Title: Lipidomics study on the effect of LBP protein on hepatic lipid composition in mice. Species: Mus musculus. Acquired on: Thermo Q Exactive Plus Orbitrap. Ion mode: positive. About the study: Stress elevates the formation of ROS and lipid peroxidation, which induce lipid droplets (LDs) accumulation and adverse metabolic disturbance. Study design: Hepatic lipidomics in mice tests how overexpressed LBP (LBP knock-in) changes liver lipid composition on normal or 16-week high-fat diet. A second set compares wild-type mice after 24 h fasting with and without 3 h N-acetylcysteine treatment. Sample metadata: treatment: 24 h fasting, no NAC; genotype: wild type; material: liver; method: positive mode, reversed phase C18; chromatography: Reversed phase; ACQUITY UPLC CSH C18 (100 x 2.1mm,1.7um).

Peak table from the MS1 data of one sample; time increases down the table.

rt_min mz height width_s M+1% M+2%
8.71 382.255 1.7e6 4 - -
8.72 786.502 3.2e6 6 - -
8.73 202.142 1.2e7 7 - -
8.73 202.149 7.8e6 6 - -
8.73 202.393 6.5e6 6 - -
8.73 680.524 5.1e6 6 57 -
8.73 202.399 4.2e6 6 - -
8.77 577.518 1.6e7 4 54 -
8.77 766.558 1.3e7 3 53 -
8.77 540.534 8.1e6 5 - -
8.77 1599.116 7.5e6 4 - -
8.77 749.532 6.1e6 5 - -
8.77 873.565 4.6e6 4 - -
8.77 770.567 2.1e6 5 - -
8.78 1580.064 9.7e6 4 106 47
8.78 649.517 5.2e6 6 - -
8.78 1507.093 3.6e6 6 - -
8.81 758.441 6.8e6 10 - -
8.82 379.026 5.8e6 7 - -
8.82 758.929 5.7e6 3 - -
8.82 379.042 2.9e6 6 76 -
8.83 379.277 5.6e6 7 - -
8.84 759.636 1.3e7 8 - -
8.84 758.191 7.3e6 5 147 -
8.84 757.226 3.1e6 7 - -
8.84 379.292 2.2e6 7 - -
8.84 379.529 2.7e6 5 - -
8.85 781.551 2.7e6 8 - -
8.85 898.580 2.2e6 8 - -
8.86 301.228 1.1e7 4 - -
8.86 705.589 1.1e7 5 39 -
8.86 680.523 5.0e6 5 - -
8.86 700.572 4.7e6 6 - -
8.86 768.553 2.8e6 5 - -
8.89 1578.144 6.4e6 6 140 75
8.89 628.537 2.0e6 5 - -
8.90 848.563 9.9e6 5 - -
8.90 816.550 8.6e6 8 - -
8.90 1574.112 7.1e6 6 115 -
8.92 836.542 5.9e6 19 - -
8.96 1530.048 7.3e6 14 78 -
8.96 301.223 7.0e6 23 - -
8.96 846.600 3.4e6 9 - -
8.98 1504.033 5.3e6 6 97 -
8.98 762.503 2.7e6 5 - -
9.00 841.641 2.7e6 5 - -
9.01 874.580 6.9e6 4 50 -
9.03 778.537 1.1e7 6 - -
9.05 603.534 1.4e7 6 46 -
9.05 744.555 1.3e7 4 43 -
9.05 776.550 2.9e6 6 - -
9.05 1563.116 2.5e6 4 128 -
9.05 781.555 2.2e6 7 - -
9.05 754.538 1.9e6 4 - -
9.07 625.518 1.8e7 6 49 -
9.07 1574.111 1.0e7 6 99 79
9.07 788.517 3.9e6 4 - -
9.07 202.148 2.6e6 8 - -
9.07 202.394 2.1e6 6 - -
9.07 823.601 2.1e6 5 - -
9.09 1558.078 5.9e6 4 74 -
9.09 906.603 4.7e6 5 - -
9.09 202.142 3.7e6 6 - -
9.09 629.550 3.5e6 5 - -
9.09 1557.069 3.4e6 5 - -
9.09 837.545 3.2e6 32 - -
9.10 1592.158 1.4e7 6 83 51
9.10 784.651 8.2e6 4 - -
9.10 788.595 6.1e6 6 - -
9.10 784.474 3.3e6 5 - -
9.10 1616.164 2.4e6 4 - -
9.10 752.605 2.3e6 5 - -
9.10 1590.144 2.0e6 22 134 -
9.10 639.498 1.9e6 4 - -
9.12 784.498 1.0e7 6 46 -
9.12 784.515 7.0e6 5 - -
9.14 301.228 8.7e6 10 - -
9.14 770.569 6.9e6 5 61 -
9.14 1530.145 3.9e6 5 94 -
9.14 860.614 3.1e6 7 - -
9.15 1456.034 1.1e7 6 100 -
9.15 589.481 5.8e6 5 48 -
9.15 918.605 2.6e6 4 - -
9.15 641.550 1.9e6 5 - -
9.17 1464.037 1.3e7 4 107 53
9.17 1474.080 1.1e7 6 105 48
9.17 792.588 9.7e6 7 - -
9.17 738.504 5.0e6 7 46 -
9.17 817.640 3.2e6 5 - -
9.17 531.546 3.1e6 5 - -
9.17 1462.076 3.1e6 7 98 -
9.17 716.864 2.5e6 5 - -
9.17 513.536 2.2e6 7 - -
9.17 358.004 1.7e6 4 - -
9.17 716.164 1.7e6 6 - -
9.19 1512.096 1.5e7 5 85 48
9.21 1494.049 1.5e7 4 100 44
9.21 1580.158 6.3e6 6 82 54
9.21 1554.145 4.5e6 8 103 82
9.21 1579.149 1.7e6 7 - -
9.22 524.503 1.1e7 5 40 -
9.22 506.492 6.5e6 5 - -
9.22 507.496 4.0e6 4 - -
9.22 283.205 3.8e6 7 - -
9.22 1562.113 2.9e6 4 99 -
9.22 818.566 2.8e6 9 56 -
9.22 1535.084 2.7e6 5 78 -
9.22 1546.079 1.7e6 8 - -
9.22 637.519 1.7e6 4 - -
9.24 630.509 1.5e7 6 43 -
9.24 1509.068 1.1e7 13 47 -
9.24 1520.064 9.5e6 5 111 -
9.24 1538.111 7.8e6 6 123 60
9.24 1527.118 7.8e6 9 56 15
9.24 856.569 4.1e6 6 53 -
9.24 1490.049 3.4e6 8 77 47
9.24 1560.097 1.1e6 5 - -
9.25 804.551 7.3e6 10 50 -
9.25 843.656 2.8e6 6 - -
9.27 703.573 3.8e6 9 - -
9.27 689.513 2.2e6 5 - -
9.27 361.273 2.2e6 8 - -
9.29 682.540 1.4e7 6 42 13
9.29 680.524 1.3e7 6 42 -
9.29 807.633 4.8e6 6 - -
9.29 385.272 1.5e6 9 - -
9.29 556.529 1.2e6 9 - -
9.30 718.573 4.9e6 11 57 -
9.32 742.569 1.4e7 4 - -
9.32 832.583 8.6e6 25 59 -
9.32 536.502 4.1e6 4 - -
9.32 554.512 3.0e6 4 - -
9.32 838.555 2.8e6 8 - -
9.32 591.534 2.3e6 5 - -
9.32 480.307 1.7e6 8 - -
9.32 704.576 1.6e6 11 - -
9.32 652.550 1.4e6 9 - -
9.34 637.480 1.5e7 4 39 -
9.34 812.542 1.1e7 14 55 24
9.34 337.273 9.0e6 5 23 -
9.34 756.551 7.8e6 12 - -
9.34 886.629 6.1e6 5 45 -
9.34 597.488 5.5e6 4 - -
9.34 660.556 3.0e6 4 - -
9.34 874.783 2.6e6 20 - -
9.34 788.517 2.5e6 5 - -
9.34 311.257 2.1e6 7 - -
9.34 876.797 1.4e6 8 - -
9.34 791.575 1.2e6 4 - -
9.36 335.257 6.7e6 6 - -
9.36 1530.050 1.2e6 7 - -
9.37 1514.113 5.9e6 4 72 -
9.37 1532.061 5.3e6 6 89 -
9.37 1556.160 4.7e6 5 96 -
9.37 1530.145 4.7e6 4 - -
9.37 625.519 4.1e6 8 - -
9.37 1536.110 2.6e6 4 - -
9.37 496.339 1.0e6 6 - -
9.39 820.619 8.7e6 5 42 -
9.39 1544.159 7.8e6 4 - -
9.39 650.534 1.9e6 12 - -
9.41 1576.127 1.2e7 7 96 53
9.41 1593.163 6.9e6 9 - -
9.41 1629.200 5.3e6 4 - -
9.41 547.398 2.3e6 4 - -
9.41 629.550 2.0e6 9 - -
9.41 906.602 1.9e6 7 - -
9.43 1600.128 1.5e7 5 104 60
9.43 1644.190 1.1e7 6 100 65
9.43 835.528 1.0e7 5 - -
9.43 202.647 1.8e6 16 - -
9.43 202.652 1.6e6 6 - -
9.44 208.903 1.3e7 8 - -
9.44 954.602 6.6e6 5 50 -
9.44 1618.172 4.8e6 9 106 53
9.44 1598.112 2.2e6 8 - -
9.46 1592.159 6.6e6 10 - -
9.46 835.035 4.6e6 9 48 -
9.46 834.140 3.1e6 6 - -
9.46 1616.156 2.9e6 8 102 -
9.46 1640.161 2.0e6 6 - -
9.46 417.293 1.7e6 4 - -
9.46 209.399 1.4e6 5 - -
9.48 1626.143 3.4e6 4 109 -
9.50 856.580 1.4e7 10 44 -
9.50 615.498 1.4e7 6 - -
9.50 799.603 9.6e6 11 28 -
9.50 670.539 9.0e6 4 - -
9.50 583.507 3.1e6 4 - -
9.50 704.521 2.3e6 5 - -
9.52 820.620 9.1e6 5 - -
9.52 1478.053 8.4e6 3 73 34
9.52 502.291 2.4e6 4 - -
9.52 1475.063 1.9e6 4 - -
9.53 1588.131 8.4e6 5 98 58
9.53 647.503 4.9e6 5 43 -
9.53 613.519 4.0e6 4 - -
9.53 644.525 3.9e6 6 - -
9.53 1584.134 3.6e6 4 96 -
9.55 710.572 1.0e7 5 43 -
